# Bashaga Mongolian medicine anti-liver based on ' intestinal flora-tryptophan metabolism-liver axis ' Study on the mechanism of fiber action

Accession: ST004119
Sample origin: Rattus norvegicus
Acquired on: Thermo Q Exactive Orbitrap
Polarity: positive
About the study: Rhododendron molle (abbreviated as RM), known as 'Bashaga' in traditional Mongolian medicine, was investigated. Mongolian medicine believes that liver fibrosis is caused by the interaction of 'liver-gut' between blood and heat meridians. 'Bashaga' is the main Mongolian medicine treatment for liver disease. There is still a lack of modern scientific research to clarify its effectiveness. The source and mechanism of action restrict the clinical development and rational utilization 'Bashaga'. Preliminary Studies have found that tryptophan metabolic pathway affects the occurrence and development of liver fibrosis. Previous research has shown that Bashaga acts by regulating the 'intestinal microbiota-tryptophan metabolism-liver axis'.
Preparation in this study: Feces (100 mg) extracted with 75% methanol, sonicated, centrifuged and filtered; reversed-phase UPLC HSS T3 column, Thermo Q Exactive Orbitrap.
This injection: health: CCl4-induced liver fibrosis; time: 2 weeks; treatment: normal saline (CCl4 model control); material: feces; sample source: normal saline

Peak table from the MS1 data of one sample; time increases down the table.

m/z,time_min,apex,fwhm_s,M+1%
337.2226,4.53,1.5e5,9,-
271.1154,4.56,1.2e6,11,-
349.3215,4.56,5.2e5,9,-
289.2529,4.56,4.9e5,13,-
266.1601,4.56,4.7e5,9,-
354.2127,4.56,4.4e5,9,-
197.0812,4.56,4.3e5,15,-
293.2840,4.56,3.8e5,13,-
311.2040,4.56,2.1e5,13,-
394.2266,4.56,1.9e5,17,-
361.2851,4.60,2.0e6,11,20
285.6645,4.60,1.3e6,11,-
363.2166,4.60,4.7e5,13,-
293.6507,4.60,3.6e5,9,-
249.1334,4.60,2.8e5,11,-
357.1702,4.60,2.3e5,11,-
245.1539,4.60,1.5e5,9,-
473.3266,4.64,1.3e6,20,34
427.3213,4.64,6.4e5,13,22
441.3731,4.64,5.4e5,9,-
349.2376,4.64,5.0e5,13,-
833.4659,4.64,3.8e5,9,-
465.3313,4.64,2.9e5,11,-
431.2791,4.64,2.4e5,54,-
313.2739,4.64,1.8e5,26,-
253.1426,4.64,1.8e5,13,-
431.3160,4.67,1.2e6,11,36
275.2008,4.67,1.1e6,13,23
446.3098,4.67,9.3e5,9,-
258.2431,4.67,5.5e5,13,-
797.4687,4.67,5.5e5,9,64
331.2271,4.67,4.4e5,13,-
377.2315,4.67,3.6e5,71,-
591.2202,4.67,3.5e5,13,-
630.3335,4.67,3.5e5,13,-
257.1901,4.67,1.8e5,30,-
414.3088,4.67,1.7e5,74,-
635.2872,4.67,1.6e5,13,-
383.3273,4.71,4.4e5,15,-
163.0392,4.71,4.4e5,9,-
460.3275,4.71,3.3e5,13,-
544.3695,4.71,2.6e5,13,-
360.2536,4.71,2.5e5,9,-
199.9757,4.71,2.5e5,87,-
263.2008,4.71,1.5e5,37,-
200.2502,4.71,1.4e5,52,-
363.2532,4.75,1.7e6,9,-
389.1961,4.75,1.3e6,9,-
456.2809,4.75,1.1e6,11,-
288.2899,4.75,9.8e5,15,17
345.2429,4.75,7.4e5,9,-
251.2008,4.75,7.2e5,9,-
269.2114,4.75,6.7e5,9,-
314.3055,4.75,4.5e5,9,-
461.2365,4.75,4.0e5,13,-
327.2321,4.75,3.4e5,13,-
593.2364,4.75,2.8e5,11,-
439.2541,4.75,2.7e5,9,-
177.0913,4.75,1.8e5,22,-
299.2371,4.75,1.6e5,26,-
387.2532,4.78,1.8e6,13,21
165.0913,4.78,1.1e6,11,-
378.3119,4.78,9.5e5,7,-
385.3429,4.78,5.5e5,9,-
271.2059,4.78,2.8e5,11,-
460.3507,4.78,2.1e5,37,-
667.2367,4.78,2.0e5,11,-
144.1385,4.78,1.5e5,28,-
354.1914,4.82,8.2e5,11,-
405.2638,4.82,7.2e5,13,-
500.3229,4.82,1.9e5,17,-
526.2865,4.82,1.6e5,13,-
528.3175,4.82,1.5e5,17,-
464.3201,4.86,1.1e6,11,32
274.2743,4.86,1.0e6,11,-
480.3516,4.86,4.2e5,11,-
351.1995,4.86,2.2e5,13,-
316.2849,4.89,1.2e6,13,18
421.3103,4.89,7.2e5,24,27
405.3116,4.89,6.7e5,9,-
299.0917,4.89,6.6e5,9,-
502.2968,4.89,6.1e5,9,-
419.1705,4.89,5.4e5,9,-
296.2586,4.89,4.9e5,9,-
255.1339,4.89,4.1e5,9,-
409.2565,4.89,4.0e5,20,-
382.2224,4.89,4.0e5,17,-
382.3320,4.89,3.5e5,9,-
381.2618,4.89,3.0e5,20,-
229.2722,4.89,2.5e5,15,-
341.2691,4.89,2.4e5,11,-
504.3132,4.89,2.0e5,11,-
515.3355,4.89,1.7e5,15,-
231.1747,4.89,1.7e5,31,-
378.2322,4.89,1.5e5,17,-
439.3211,4.93,2.4e6,20,36
413.3740,4.93,1.4e6,9,-
475.3424,4.93,8.7e5,11,26
231.1383,4.93,2.3e5,9,-
429.3368,4.93,1.9e5,56,-
121.0288,4.93,1.7e5,48,-
324.2619,4.93,1.4e5,13,-
228.1961,4.96,1.7e6,11,14
295.2270,4.96,1.7e6,20,18
353.2303,4.96,1.6e6,20,22
313.2375,4.96,1.4e6,15,18
309.2790,4.96,1.3e6,13,20
250.1779,4.96,4.7e5,9,-
441.2829,4.96,4.4e5,13,-
593.3331,4.96,4.1e5,17,-
193.1590,4.96,3.9e5,15,-
232.1334,4.96,3.3e5,11,-
393.3153,4.96,3.2e5,24,-
491.3739,4.96,3.1e5,9,-
367.2823,4.96,3.0e5,13,-
211.1697,4.96,2.2e5,11,-
425.3417,5.00,2.0e6,20,32
443.3523,5.00,1.4e6,17,32
617.3315,5.00,9.3e5,9,42
513.3558,5.00,7.7e5,11,38
407.3310,5.00,6.3e5,20,32
483.3158,5.00,4.7e5,13,-
505.2987,5.00,2.9e5,11,-
517.3161,5.00,2.4e5,9,-
197.1177,5.00,1.7e5,11,-
237.1851,5.00,1.7e5,15,-
453.3367,5.04,1.7e6,13,-
363.3007,5.04,1.6e6,11,20
383.2409,5.04,1.2e6,9,-
433.3318,5.04,9.2e5,11,30
485.3265,5.04,8.7e5,13,34
381.3116,5.04,6.6e5,11,-
489.3581,5.04,5.0e5,13,32
325.2377,5.04,5.0e5,7,-
629.4025,5.04,3.5e5,9,-
467.3154,5.04,2.7e5,20,-
412.2546,5.07,2.3e6,9,-
110.5222,5.07,6.3e5,15,-
688.3748,5.07,5.9e5,13,29
693.3303,5.07,3.9e5,11,-
412.2912,5.07,3.4e5,13,-
849.3303,5.07,3.3e5,9,-
307.2270,5.07,3.3e5,20,-
286.2742,5.07,3.3e5,9,-
278.2199,5.07,2.9e5,20,-
417.2464,5.07,2.0e5,9,-
410.3267,5.07,1.8e5,17,-
130.1542,5.07,1.5e5,35,-
355.2634,5.11,2.3e6,15,25
310.2742,5.11,1.8e6,11,-
653.2569,5.11,1.6e6,11,39
295.1907,5.11,1.4e6,9,-
412.2332,5.11,1.0e6,24,24
292.2637,5.11,6.9e5,9,-
404.3275,5.11,6.5e5,11,-
167.0705,5.11,6.4e5,13,-
272.2584,5.11,5.4e5,9,-
184.0032,5.11,4.9e5,149,-
102.5361,5.11,4.7e5,216,-
153.0112,5.11,4.3e5,166,-
195.1019,5.11,4.3e5,11,-
327.2897,5.11,3.2e5,9,-
403.2846,5.11,2.8e5,13,-
401.2684,5.11,2.8e5,13,-
351.2534,5.11,2.1e5,22,-
427.3566,5.11,2.1e5,41,-
533.3457,5.11,2.1e5,48,-
385.2739,5.11,2.0e5,28,-
211.0968,5.11,1.9e5,9,-
583.2549,5.11,1.9e5,13,-
252.1233,5.11,1.9e5,11,-
395.3306,5.11,1.5e5,20,-
324.2019,5.15,1.8e6,11,-
437.3415,5.15,1.7e6,15,33
223.1331,5.15,1.7e6,13,-
407.2795,5.15,1.6e6,9,26
577.2411,5.15,1.2e6,6,-
329.1573,5.15,7.8e5,11,-
447.3107,5.15,7.7e5,13,24
531.3659,5.15,3.2e5,61,31
307.1754,5.15,3.1e5,9,-
429.2619,5.15,2.7e5,26,-
602.4114,5.15,2.5e5,11,-
776.4636,5.15,2.1e5,17,-
277.1800,5.18,7.5e5,17,-
459.2837,5.18,7.5e5,9,-
462.3044,5.18,4.3e5,15,-
218.1541,5.18,4.2e5,6,-
394.2955,5.18,2.9e5,13,-
419.3302,5.18,2.2e5,15,-
514.3224,5.22,1.4e6,13,-
423.3624,5.22,1.3e6,9,26
437.3024,5.22,6.5e5,11,-
110.5221,5.22,6.3e5,21,-
598.3378,5.22,5.2e5,11,-
419.2911,5.22,4.5e5,13,-
154.0052,5.22,2.5e5,114,-
473.2901,5.22,2.0e5,87,-
329.2686,5.25,1.2e6,9,-
369.2618,5.25,9.9e5,11,-
623.2462,5.25,9.8e5,11,-
346.3319,5.25,7.2e5,6,-
307.2635,5.25,5.2e5,9,-
519.2778,5.25,5.0e5,11,-
467.2772,5.25,4.5e5,11,-
417.3361,5.25,3.2e5,15,-
499.3403,5.25,2.8e5,15,-
531.3302,5.25,2.1e5,37,-
208.0605,5.25,1.8e5,15,-
267.1957,5.25,1.6e5,26,-
413.2664,5.29,2.1e6,9,-
175.1483,5.29,2.0e6,11,-
135.1171,5.29,2.0e6,11,-
247.1694,5.29,1.9e6,9,8
243.2109,5.29,1.8e6,9,-
321.2580,5.29,1.8e6,9,30
207.1382,5.29,1.5e6,9,-
221.1174,5.29,1.4e6,9,-
189.1640,5.29,1.4e6,11,-
118.0655,5.29,1.3e6,13,-
215.1796,5.29,1.2e6,11,-
149.1327,5.29,1.2e6,11,-
147.1170,5.29,1.1e6,11,-
229.1952,5.29,1.0e6,9,-
488.2458,5.29,1.0e6,9,-
426.2334,5.29,1.0e6,9,-
195.1382,5.29,9.5e5,11,-
203.1796,5.29,9.2e5,11,-
133.1014,5.29,8.8e5,11,-
125.9866,5.29,8.6e5,52,-
201.1640,5.29,8.5e5,11,-
181.1224,5.29,8.3e5,11,-
289.2163,5.29,8.3e5,11,-
297.2426,5.29,7.5e5,13,-
475.3412,5.29,7.0e5,13,-
119.0859,5.29,6.8e5,11,-
233.1537,5.29,6.7e5,11,-
261.1850,5.29,6.5e5,11,-
445.2947,5.29,6.5e5,13,-
487.2381,5.29,6.4e5,9,-
121.1015,5.29,6.3e5,11,-
487.3416,5.29,5.8e5,13,35
257.2264,5.29,5.8e5,11,-
163.1483,5.29,5.7e5,11,-
203.1432,5.29,5.7e5,11,-
159.1170,5.29,5.0e5,19,-
501.3197,5.29,5.0e5,15,-
481.2778,5.29,4.8e5,11,-
487.3047,5.29,4.3e5,19,-
529.3507,5.29,4.2e5,17,-
203.1066,5.29,4.0e5,13,-
169.1225,5.29,4.0e5,15,-
499.3040,5.29,3.9e5,26,-
185.1327,5.29,3.9e5,13,-
291.2319,5.29,3.7e5,15,-
476.3450,5.29,3.7e5,15,-
163.1118,5.29,3.4e5,13,-
229.1589,5.29,3.3e5,13,-
315.2323,5.29,3.1e5,11,-
191.1067,5.29,2.9e5,11,-
620.3183,5.29,2.8e5,9,-
189.1275,5.29,2.6e5,17,-
469.2939,5.29,2.6e5,15,-
430.2632,5.29,2.5e5,17,-
217.1953,5.29,2.4e5,17,-
401.2307,5.29,2.4e5,35,-
493.3153,5.29,2.3e5,13,-
222.1126,5.29,2.3e5,22,-
213.9831,5.29,2.1e5,56,-
513.3193,5.29,1.9e5,17,-
171.1169,5.29,1.4e5,19,-
299.2582,5.32,1.7e6,13,-
167.0130,5.32,1.4e6,142,-
344.3162,5.32,1.3e6,9,-
339.2518,5.32,7.8e5,11,-
357.2491,5.32,7.5e5,9,-
447.2192,5.32,7.0e5,9,-
478.2990,5.32,6.4e5,11,49
497.3241,5.32,4.9e5,11,-
105.0704,5.32,4.8e5,13,-
223.1693,5.32,4.6e5,11,-
270.2792,5.32,4.1e5,13,-
187.1484,5.32,3.8e5,13,-
151.1119,5.32,3.4e5,13,-
317.2685,5.32,3.4e5,13,-
131.0857,5.32,3.2e5,15,-
431.2777,5.32,2.6e5,17,-
167.1069,5.32,2.4e5,15,-
179.1432,5.32,2.3e5,19,-
153.0911,5.32,2.0e5,13,-
179.1069,5.32,1.8e5,50,-
158.1541,5.36,1.5e6,9,-
875.4755,5.36,9.9e5,9,-
412.2460,5.36,9.8e5,15,23
617.3307,5.36,9.6e5,9,-
206.1906,5.36,4.8e5,6,-
584.3277,5.36,3.6e5,21,-
387.2897,5.36,2.9e5,11,-
151.0354,5.36,2.5e5,37,-
517.3510,5.36,2.1e5,15,-
269.1748,5.36,1.8e5,15,-
374.1783,5.36,1.5e5,11,-
425.3396,5.40,1.8e6,11,-
447.3206,5.40,1.6e6,6,-
455.3158,5.40,1.1e6,13,25
504.3120,5.40,8.4e5,6,34
421.3463,5.40,6.4e5,21,30
299.2368,5.40,5.6e5,6,-
367.2459,5.40,5.6e5,15,-
445.3314,5.40,4.6e5,17,33
351.2147,5.40,3.7e5,11,-
440.2650,5.40,3.0e5,11,-
381.2612,5.40,2.8e5,9,-
465.3222,5.40,2.8e5,28,-
409.3455,5.40,2.4e5,19,-
482.3302,5.43,2.3e6,9,27
596.3543,5.43,2.1e6,11,-
225.1485,5.43,1.7e6,13,-
651.2838,5.43,1.5e6,9,-
443.3520,5.43,8.9e5,11,39
658.3275,5.43,7.6e5,11,27
177.1640,5.43,6.0e5,15,-
309.2423,5.43,5.8e5,13,-
446.3097,5.43,4.3e5,9,-
463.3058,5.43,1.8e5,17,-
615.3152,5.43,1.5e5,11,-
328.2847,5.47,7.8e5,11,-
435.3258,5.47,6.8e5,11,-
432.3102,5.47,6.6e5,9,-
653.2851,5.47,6.3e5,9,-
593.3326,5.47,6.1e5,11,41
387.2532,5.47,6.1e5,11,-
318.1594,5.47,5.5e5,9,-
418.3063,5.47,3.8e5,6,-
186.2218,5.47,2.5e5,9,-
755.4910,5.47,2.1e5,6,-
199.1483,5.47,1.5e5,19,-
330.3002,5.50,2.3e6,9,15
427.1730,5.50,1.9e6,9,-
473.3263,5.50,1.5e6,11,36
252.1232,5.50,8.4e5,6,-
193.0861,5.50,7.1e5,9,-
249.1849,5.50,6.9e5,9,-
110.5222,5.50,5.9e5,45,-
441.3739,5.50,5.0e5,9,-
746.4157,5.50,4.9e5,15,32
339.2146,5.50,3.3e5,9,-
541.3579,5.50,2.9e5,9,-
563.3399,5.50,2.7e5,9,-
112.5199,5.50,2.2e5,37,-
263.2007,5.50,1.5e5,35,-
558.3848,5.54,1.8e6,11,32
457.3678,5.54,1.7e6,15,30
470.2757,5.54,1.0e6,17,30
211.0966,5.54,6.1e5,9,-
327.2683,5.54,5.3e5,13,-
401.3385,5.54,2.9e5,17,-
751.3715,5.54,2.5e5,15,-
573.3170,5.54,1.6e5,9,-
448.3246,5.58,2.3e6,9,26
466.3356,5.58,1.6e6,11,31
413.2665,5.58,8.7e5,9,28
464.3201,5.58,8.0e5,11,-
467.3004,5.58,3.6e5,9,-
315.2324,5.58,3.1e5,13,-
258.2794,5.58,2.7e5,11,-
349.2374,5.58,1.8e5,11,-
450.4057,5.61,1.5e6,11,37
501.3212,5.61,1.4e6,9,43
256.1459,5.61,1.2e6,11,38
277.1800,5.61,8.3e5,9,-
107.0861,5.61,7.1e5,13,-
475.2517,5.61,6.0e5,11,-
132.0810,5.61,4.9e5,11,-
483.3104,5.61,4.2e5,11,-
425.2749,5.61,2.0e5,9,-
263.1643,5.61,1.8e5,24,-
255.2109,5.61,1.7e5,47,-
228.2324,5.61,1.4e5,28,-
335.2195,5.65,1.9e6,11,18
277.2164,5.65,1.7e6,13,19
351.3372,5.65,1.5e6,9,-
469.3317,5.65,7.4e5,13,-
487.3422,5.65,6.9e5,11,-
399.2131,5.65,5.1e5,11,-
333.2056,5.65,4.5e5,11,-
313.2375,5.65,3.4e5,11,-
244.6380,5.65,2.5e5,9,-
452.3237,5.65,2.0e5,9,-
447.3105,5.65,1.8e5,60,-
284.3313,5.68,2.3e6,11,18
337.2517,5.68,1.6e6,9,27
396.3111,5.68,1.4e6,9,-
389.2688,5.68,1.2e6,11,29
397.1625,5.68,8.8e5,6,-
431.3159,5.68,8.0e5,15,38
485.2885,5.68,7.8e5,24,-
139.0181,5.68,7.7e5,212,-
156.1206,5.68,7.6e5,76,-
301.2528,5.68,6.8e5,9,-
